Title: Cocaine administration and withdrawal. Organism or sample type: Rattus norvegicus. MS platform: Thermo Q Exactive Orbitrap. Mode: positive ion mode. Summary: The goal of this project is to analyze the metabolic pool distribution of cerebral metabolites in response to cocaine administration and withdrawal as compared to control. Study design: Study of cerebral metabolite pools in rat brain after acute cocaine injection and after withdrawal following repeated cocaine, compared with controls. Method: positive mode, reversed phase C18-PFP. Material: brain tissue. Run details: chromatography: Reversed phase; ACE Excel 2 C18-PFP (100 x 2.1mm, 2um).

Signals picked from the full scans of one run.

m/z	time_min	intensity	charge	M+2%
146.2	0.51	7.7e5	-	-
163.0	0.54	1.6e5	-	-
219.9	0.55	2.7e5	-	-
218.8	0.55	8.8e5	-	-
178.8	0.55	4.9e5	-	-
166.1	0.55	4.0e5	-	-
220.9	0.55	2.9e5	1	-
234.8	0.55	2.6e5	1	20
246.9	0.55	1.6e5	-	-
123.0	0.56	5.5e6	1	15
150.9	0.56	3.2e6	1	21
136.9	0.56	2.7e6	1	28
164.8	0.56	1.5e6	-	-
105.1	0.56	8.8e5	1	-
103.3	0.56	8.7e5	-	-
119.1	0.56	7.2e5	1	29
166.9	0.56	6.6e5	-	-
89.2	0.56	5.0e5	-	-
133.1	0.56	4.9e5	1	28
232.8	0.56	4.9e5	-	-
180.9	0.56	2.3e5	-	-
233.9	0.56	1.8e5	-	-
180.0	0.56	1.8e5	-	-
251.1	0.56	1.5e5	1	13
194.7	0.56	1.3e5	-	-
248.9	0.56	1.3e5	1	-
265.1	0.56	1.2e5	1	-
147.2	0.58	2.2e6	1	7
168.9	0.62	6.0e5	-	-
190.9	0.62	5.4e5	1	15
107.0	0.62	5.1e5	-	-
207.0	0.62	2.9e5	1	20
274.9	0.62	2.5e5	-	-
258.9	0.62	2.1e5	-	-
494.7	0.62	2.0e5	1	25
326.9	0.62	1.7e5	-	-
290.9	0.62	1.6e5	-	-
358.8	0.62	1.5e5	-	-
243.0	0.62	1.4e5	-	-
410.7	0.62	1.4e5	-	-
562.7	0.62	1.4e5	1	-
578.6	0.62	1.3e5	1	-
426.7	0.62	1.3e5	-	-
510.7	0.62	1.2e5	1	-
478.8	0.62	1.2e5	-	-
342.8	0.63	2.3e5	-	-
213.1	0.64	4.2e5	-	-
194.1	0.64	2.5e5	-	-
296.9	0.64	1.7e5	-	-
197.2	0.64	1.6e5	-	-
280.8	0.64	1.5e5	-	-
175.2	0.64	8.1e6	1	1
156.2	0.64	1.8e6	1	-
164.2	0.64	2.0e5	-	-
180.1	0.64	1.9e5	-	-
104.2	0.65	1.9e6	1	-
222.1	0.65	7.7e5	1	9
170.2	0.65	6.9e5	-	-
206.2	0.65	4.3e5	-	-
358.2	0.65	3.1e5	-	-
367.1	0.65	1.3e6	1	-
106.1	0.65	9.8e5	-	-
133.2	0.65	7.1e5	1	3
142.1	0.65	5.9e5	1	-
324.9	0.65	3.2e5	1	-
126.2	0.65	2.6e5	-	-
308.9	0.65	2.3e5	-	-
338.9	0.65	1.7e5	1	-
215.1	0.65	1.4e5	-	-
449.8	0.65	1.3e5	1	-
184.1	0.66	1.1e7	1	1
90.1	0.66	8.9e6	1	-
147.1	0.66	5.9e6	-	-
216.1	0.66	6.5e5	1	-
329.8	0.66	4.0e5	1	-
398.9	0.66	3.2e5	1	-
441.1	0.66	2.2e5	-	-
189.2	0.66	1.9e5	-	-
293.0	0.66	1.2e5	-	-
162.2	0.67	7.8e6	1	-
120.2	0.67	1.3e6	-	-
132.2	0.67	4.8e5	-	-
265.1	0.67	1.8e5	1	-
277.1	0.67	1.3e5	-	-
148.1	0.68	7.3e6	1	1
258.2	0.68	6.0e6	1	-
198.1	0.68	9.9e5	1	-
334.8	0.68	3.9e5	1	-
327.7	0.68	2.3e5	1	-
207.9	0.68	2.3e5	1	-
121.2	0.69	8.0e5	1	-
205.2	0.69	3.1e5	-	-
357.0	0.69	2.1e5	1	-
202.0	0.69	1.7e5	-	-
166.1	0.70	3.3e6	1	6
169.2	0.70	5.4e5	-	-
170.1	0.70	5.1e5	1	-
349.9	0.70	2.4e5	1	22
248.1	0.70	1.9e5	1	5
118.2	0.70	1.5e5	-	-
